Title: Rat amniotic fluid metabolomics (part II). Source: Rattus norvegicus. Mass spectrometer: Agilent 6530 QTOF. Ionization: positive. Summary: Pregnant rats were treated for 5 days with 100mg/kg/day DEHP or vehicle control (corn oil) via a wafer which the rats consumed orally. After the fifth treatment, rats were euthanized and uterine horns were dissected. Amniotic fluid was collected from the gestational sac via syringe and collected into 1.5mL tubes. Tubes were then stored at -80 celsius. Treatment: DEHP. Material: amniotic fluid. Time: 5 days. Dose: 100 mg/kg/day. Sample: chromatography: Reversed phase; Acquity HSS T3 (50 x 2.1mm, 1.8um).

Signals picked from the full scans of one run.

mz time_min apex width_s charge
290.932 25.46 2.1e3 14 -
401.777 25.48 2.5e3 4 -
100.962 25.48 2.0e3 26 -
201.014 25.48 1.8e3 18 -
127.981 25.49 6.2e3 9 -
304.261 25.49 2.1e3 27 -
408.767 25.50 3.1e3 16 -
214.983 25.50 2.3e3 12 -
778.575 25.50 2.7e3 17 1
684.202 25.51 3.7e3 4 -
685.205 25.51 2.6e3 5 -
712.234 25.51 2.3e3 6 1
395.223 25.51 2.1e3 41 -
907.769 25.51 1.9e3 37 1
689.159 25.52 5.6e3 5 1
686.202 25.52 2.1e3 6 1
851.705 25.52 2.0e3 29 -
850.674 25.52 1.9e3 6 -
663.496 25.53 6.8e3 5 1
185.109 25.53 5.0e3 28 -
270.937 25.53 2.1e3 13 -
425.786 25.54 5.0e3 6 1
229.942 25.54 2.7e3 23 -
304.949 25.54 2.2e3 4 -
305.015 25.55 2.4e3 5 -
304.261 25.55 2.2e3 10 -
239.148 25.55 2.0e3 16 -
718.600 25.56 3.4e3 2 1
905.748 25.56 2.5e3 8 -
318.949 25.56 2.3e3 10 -
127.956 25.57 8.7e3 10 -
392.768 25.57 3.3e3 5 -
796.611 25.57 2.7e3 5 1
272.947 25.58 3.8e3 46 -
818.610 25.58 2.7e3 7 -
901.724 25.58 2.3e3 17 -
669.558 25.59 6.4e3 71 1
417.786 25.59 2.9e3 7 -
746.583 25.59 2.8e3 6 1
128.979 25.59 2.1e3 7 -
973.723 25.59 1.9e3 48 -
412.305 25.60 4.5e3 7 2
785.652 25.60 4.1e3 4 1
927.738 25.60 3.5e3 45 -
856.742 25.61 2.5e3 51 -
822.633 25.61 1.8e3 10 -
807.632 25.62 3.2e3 5 -
290.930 25.62 2.2e3 8 -
295.197 25.62 2.1e3 3 -
808.624 25.62 1.8e3 4 -
878.587 25.63 2.8e3 9 1
964.533 25.63 2.0e3 7 -
872.573 25.64 2.1e3 9 1
339.182 25.64 1.9e3 5 -
127.963 25.65 8.8e3 4 -
506.361 25.65 3.5e3 7 -
868.559 25.65 2.7e3 7 1
478.765 25.65 2.0e3 8 2
117.958 25.65 2.5e3 23 -
535.412 25.66 1.8e3 5 -
860.613 25.68 2.3e3 6 -
161.971 25.68 2.0e3 29 -
295.192 25.68 2.0e3 4 -
201.010 25.69 1.8e3 11 -
187.984 25.70 3.5e3 255 -
902.713 25.70 1.8e3 5 -
434.297 25.70 3.2e3 7 2
467.286 25.70 2.4e3 7 2
435.293 25.70 2.2e3 6 2
170.989 25.70 2.1e3 18 -
161.973 25.70 2.0e3 16 -
895.615 25.70 1.9e3 7 -
400.302 25.70 1.8e3 3 2
434.796 25.70 1.8e3 4 -
895.626 25.71 1.9e3 6 1
127.956 25.73 9.1e3 11 -
117.955 25.73 1.8e3 7 -
191.021 25.74 1.9e3 13 -
577.486 25.74 1.8e3 5 1
127.979 25.75 6.2e3 7 -
725.551 25.75 2.0e3 15 1
318.949 25.76 2.2e3 14 -
205.988 25.76 2.2e3 74 -
147.955 25.78 4.2e3 26 -
309.209 25.78 2.9e3 22 -
295.194 25.79 2.8e3 21 -
316.234 25.79 2.1e3 5 -
128.980 25.80 2.5e3 8 -
142.032 25.80 2.0e3 9 -
229.941 25.80 2.6e3 13 -
267.167 25.84 1.8e3 8 -
169.985 25.85 6.8e3 310 -
182.968 25.85 4.0e3 8 -
309.210 25.85 2.7e3 45 -
158.996 25.85 2.7e3 37 -
877.723 25.85 2.0e3 46 -
693.552 25.85 1.8e3 5 1
290.938 25.85 1.9e3 7 -
270.935 25.86 2.4e3 21 -
426.797 25.88 1.9e3 7 -
127.957 25.89 9.1e3 8 -
127.980 25.90 6.2e3 3 -
341.240 25.90 1.9e3 7 2
214.983 25.91 2.5e3 11 -
305.018 25.92 2.7e3 13 -
178.950 25.93 2.5e3 183 -
290.934 25.93 2.1e3 30 -
167.064 25.94 5.8e3 19 -
715.534 25.94 2.6e3 7 1
412.308 25.94 2.0e3 6 -
411.812 25.95 2.7e3 5 -
168.016 25.95 2.0e3 34 -
419.309 25.95 2.0e3 8 2
128.977 25.96 2.5e3 6 -
603.499 25.96 2.2e3 7 1
323.227 25.96 2.0e3 26 -
127.984 25.97 6.3e3 4 -
144.978 25.97 4.3e3 7 -
304.946 25.97 2.2e3 14 -
295.199 25.98 2.4e3 10 -
170.992 25.98 1.9e3 4 -
587.548 25.99 4.5e3 5 1
143.030 26.00 2.8e3 4 -
128.980 26.00 2.4e3 4 -
157.084 26.00 2.1e3 63 -
616.564 26.00 5.1e3 5 1
168.017 26.00 2.0e3 30 -
185.111 26.01 5.1e3 30 -
305.017 26.01 2.6e3 14 -
304.952 26.01 2.2e3 5 1
329.241 26.02 2.4e3 6 2
214.985 26.03 2.7e3 31 -
270.934 26.04 2.6e3 32 -
229.943 26.04 2.3e3 4 -
323.230 26.04 2.0e3 4 -
619.497 26.04 1.9e3 5 -
925.725 26.05 8.7e3 61 -
395.223 26.05 1.8e3 55 -
272.947 26.05 4.1e3 45 1
309.207 26.05 2.7e3 5 -
170.989 26.05 2.2e3 8 -
117.958 26.06 2.6e3 27 -
810.676 26.07 2.2e3 5 -
229.938 26.07 2.1e3 5 -
117.955 26.07 2.0e3 4 -
424.817 26.08 3.7e3 6 1
384.766 26.08 2.9e3 8 -
730.576 26.08 2.2e3 7 1
191.022 26.08 2.2e3 34 -
100.961 26.08 2.0e3 24 -
127.963 26.10 9.4e3 6 -
409.773 26.10 3.6e3 6 2
214.982 26.10 2.2e3 9 -
906.754 26.10 2.1e3 43 -
780.588 26.11 2.3e3 7 1
158.994 26.12 2.6e3 18 -
86.960 26.14 2.1e3 89 -
952.743 26.14 2.1e3 83 -
665.512 26.15 7.8e3 6 1
642.528 26.15 3.6e3 8 -
295.197 26.15 2.8e3 21 -
426.319 26.15 3.5e3 8 -
143.030 26.15 2.7e3 5 -
813.684 26.16 2.2e3 9 1
182.970 26.17 4.0e3 33 -
323.227 26.17 2.0e3 8 -
909.783 26.17 1.8e3 72 -
926.730 26.18 6.3e3 62 -
142.032 26.18 1.8e3 7 -
127.957 26.19 9.5e3 3 -
127.981 26.19 6.2e3 3 -
336.221 26.20 2.5e3 6 -
156.986 26.20 4.0e3 141 -
629.514 26.21 2.3e3 6 1
693.554 26.21 2.3e3 25 -
157.083 26.21 2.2e3 63 -
158.997 26.25 2.4e3 6 -
323.230 26.25 2.2e3 4 -
128.979 26.26 2.2e3 5 -
855.740 26.27 3.5e3 96 -
229.940 26.27 2.3e3 15 -
141.962 26.28 8.4e3 239 -
305.016 26.28 2.4e3 7 -
169.077 26.29 2.5e3 5 -
304.257 26.30 2.9e3 5 -
117.959 26.32 2.3e3 3 -
100.963 26.33 1.9e3 52 -
907.768 26.36 1.9e3 43 -
809.653 26.37 8.7e3 6 1
144.978 26.37 4.2e3 21 -
455.288 26.37 2.8e3 8 2
146.960 26.37 2.2e3 5 -
641.515 26.39 8.9e3 7 -
642.527 26.39 4.5e3 6 -
905.751 26.39 3.9e3 94 -
304.262 26.40 2.2e3 5 -
191.024 26.40 1.8e3 10 -
161.972 26.41 2.0e3 13 -
691.530 26.42 7.6e3 7 1
117.956 26.42 2.4e3 10 -
170.993 26.42 1.8e3 6 -
305.019 26.43 2.3e3 6 -
304.949 26.43 1.9e3 6 -
951.738 26.45 3.3e3 99 -
290.933 26.45 2.0e3 7 -
318.943 26.47 1.9e3 6 -
468.297 26.48 3.9e3 9 2
435.808 26.48 2.4e3 8 -
436.305 26.48 2.4e3 7 2
832.654 26.48 2.2e3 7 2
989.594 26.48 1.9e3 6 1
897.646 26.49 3.2e3 8 1
812.620 26.49 2.2e3 7 -
894.627 26.49 2.1e3 6 1
893.624 26.50 2.3e3 6 -
463.284 26.50 2.3e3 9 1
290.932 26.50 2.0e3 13 -
834.677 26.50 1.8e3 7 -
435.306 26.50 4.3e3 8 -
170.989 26.50 2.0e3 10 -
887.614 26.50 1.8e3 10 1
820.665 26.51 5.5e3 6 1
127.980 26.52 6.0e3 7 -
146.959 26.52 2.1e3 11 -
144.065 26.54 3.0e3 17 -
127.957 26.55 8.8e3 7 -
413.305 26.55 1.8e3 14 -
144.979 26.58 4.3e3 32 -
182.968 26.58 4.0e3 4 -
191.021 26.58 2.0e3 10 -
856.746 26.58 1.9e3 11 -
317.243 26.59 3.0e3 6 -
147.955 26.60 4.1e3 35 -
182.971 26.60 3.7e3 18 -
117.958 26.60 2.7e3 8 -
158.995 26.60 2.5e3 31 -
270.938 26.60 2.5e3 5 -
205.987 26.60 1.9e3 16 -
128.983 26.62 2.3e3 5 -
856.742 26.62 2.0e3 28 -
323.226 26.65 2.0e3 16 -
136.064 26.65 1.9e3 37 -
214.985 26.65 2.4e3 23 -
318.948 26.65 2.0e3 10 -
336.223 26.66 2.5e3 100 -
667.528 26.68 7.1e3 12 -
270.934 26.68 2.6e3 36 -
305.018 26.68 2.5e3 24 -
117.957 26.69 2.3e3 4 -
295.198 26.70 2.4e3 3 -
691.531 26.70 2.3e3 8 1
304.949 26.70 2.0e3 12 -
168.015 26.70 2.0e3 49 -
167.064 26.72 5.8e3 45 -
290.933 26.73 2.0e3 7 -
850.676 26.73 1.8e3 7 -
127.956 26.74 8.9e3 19 -
143.028 26.74 2.8e3 8 -
909.783 26.74 1.9e3 56 -
427.321 26.75 2.2e3 6 -
272.946 26.76 4.0e3 46 -
133.968 26.76 2.0e3 5 -
185.111 26.80 4.9e3 58 -
309.210 26.80 2.7e3 17 -
128.979 26.82 2.2e3 9 -
147.955 26.84 3.7e3 24 -
272.948 26.85 3.5e3 6 -
395.221 26.85 2.0e3 22 -
763.178 26.86 3.9e3 7 1
191.022 26.86 1.9e3 20 -
330.252 26.87 3.4e3 8 2
414.319 26.88 2.4e3 8 2
342.249 26.88 2.1e3 6 -
758.221 26.88 1.9e3 7 -
323.226 26.90 2.1e3 16 1
669.544 26.90 5.7e3 9 -
295.193 26.90 2.7e3 20 -
693.556 26.91 9.5e3 40 -
127.980 26.92 6.2e3 19 -
170.991 26.93 2.0e3 19 -
290.931 26.95 2.0e3 13 -
143.030 26.95 2.8e3 16 -
239.148 26.95 1.9e3 11 -
117.957 26.97 3.1e3 34 -
336.223 26.97 3.1e3 94 -
295.198 26.97 2.6e3 6 -
899.710 26.98 3.8e3 54 -
182.970 27.00 3.6e3 20 -
711.565 27.00 3.6e3 39 -
420.319 27.01 6.2e3 9 2
182.973 27.01 2.9e3 4 -
823.671 27.01 2.2e3 11 1
950.728 27.02 3.7e3 48 -
900.713 27.02 2.4e3 50 -
801.684 27.04 3.8e3 9 1
295.196 27.04 2.8e3 7 -
427.327 27.05 4.5e3 9 2
128.977 27.05 2.0e3 6 -
304.945 27.05 2.0e3 7 -
161.971 27.05 1.9e3 79 -
144.978 27.06 4.5e3 32 -
815.700 27.06 3.4e3 8 1
229.941 27.07 3.1e3 45 -
158.995 27.07 2.4e3 10 -
949.725 27.08 5.4e3 52 -
309.211 27.10 2.9e3 17 -
318.946 27.10 1.8e3 12 1
694.561 27.11 4.7e3 41 -
158.997 27.11 2.4e3 3 -
146.957 27.11 2.3e3 35 -
712.571 27.11 2.0e3 28 -
170.991 27.12 2.0e3 14 -
178.952 27.12 2.0e3 6 -
143.029 27.13 2.8e3 7 -
171.099 27.14 1.8e3 7 -
305.017 27.15 2.5e3 12 -
127.983 27.17 5.7e3 3 -
290.934 27.18 1.8e3 4 -
147.955 27.19 3.6e3 19 -
393.297 27.19 1.9e3 93 -
182.971 27.20 3.5e3 22 -
425.825 27.20 2.9e3 8 2
270.937 27.22 2.4e3 5 -
143.031 27.25 2.7e3 4 -
309.210 27.25 2.9e3 35 -
270.933 27.26 2.7e3 14 -
157.083 27.26 2.4e3 12 -
191.022 27.28 1.9e3 12 -
670.556 27.28 1.8e3 12 -
295.194 27.29 2.8e3 18 -
309.213 27.30 2.4e3 4 -
128.982 27.30 2.1e3 7 -
127.963 27.30 8.9e3 6 -
168.015 27.31 1.8e3 7 -
127.980 27.32 5.9e3 5 -
953.755 27.32 3.6e3 102 -
214.985 27.32 2.1e3 30 -
904.750 27.32 2.0e3 3 -
429.323 27.33 2.2e3 4 -
605.423 27.34 7.5e3 3 -
517.371 27.34 6.4e3 2 -
561.399 27.34 6.3e3 3 -
473.345 27.34 4.9e3 2 -
639.409 27.34 4.5e3 3 -
551.355 27.34 4.1e3 4 -
683.434 27.34 4.0e3 3 -
136.063 27.34 3.9e3 5 -
781.529 27.34 3.8e3 3 -
507.329 27.34 3.1e3 3 -
771.485 27.34 2.5e3 2 -
170.990 27.34 2.0e3 11 -
128.976 27.34 2.0e3 3 -
463.301 27.34 1.9e3 5 -
815.516 27.34 1.8e3 3 -
869.580 27.34 1.8e3 2 -
595.383 27.35 4.2e3 3 -
323.226 27.36 2.4e3 30 -
267.167 27.36 1.8e3 6 -
272.946 27.37 3.6e3 29 -
393.295 27.37 2.0e3 11 -
167.065 27.38 5.7e3 59 -
693.555 27.38 5.2e3 17 1
185.111 27.38 4.8e3 67 -
205.988 27.38 1.9e3 67 -
144.065 27.39 2.8e3 9 -
393.300 27.40 2.0e3 6 -
318.949 27.40 1.8e3 17 -
239.149 27.40 1.8e3 14 -
955.767 27.40 1.8e3 60 -
146.957 27.41 2.5e3 31 -
128.979 27.42 1.9e3 4 -
897.699 27.42 1.8e3 54 -
117.959 27.43 2.0e3 4 -
295.198 27.44 3.0e3 16 -
168.018 27.44 1.8e3 9 -
605.423 27.45 5.6e3 3 -
561.401 27.45 5.5e3 4 -
517.371 27.45 4.7e3 3 -
649.452 27.45 4.4e3 2 1
473.345 27.45 3.5e3 4 -
556.443 27.45 2.7e3 4 1
512.417 27.45 2.5e3 3 -
639.407 27.45 2.0e3 4 -
272.944 27.46 2.9e3 4 -
595.384 27.46 2.3e3 4 -
975.740 27.46 1.9e3 62 -
133.968 27.50 2.0e3 5 -
147.956 27.52 3.4e3 11 -
144.065 27.52 2.9e3 5 -
343.792 27.52 2.6e3 7 2
214.983 27.52 2.0e3 8 -
144.980 27.53 3.8e3 17 -
648.629 27.53 1.9e3 8 1
673.595 27.54 2.4e3 11 -
239.153 27.54 1.8e3 6 -
182.969 27.56 3.4e3 5 -
170.991 27.56 2.0e3 11 -
669.548 27.56 3.8e3 12 -
295.195 27.56 3.2e3 35 -
117.956 27.56 2.9e3 11 -
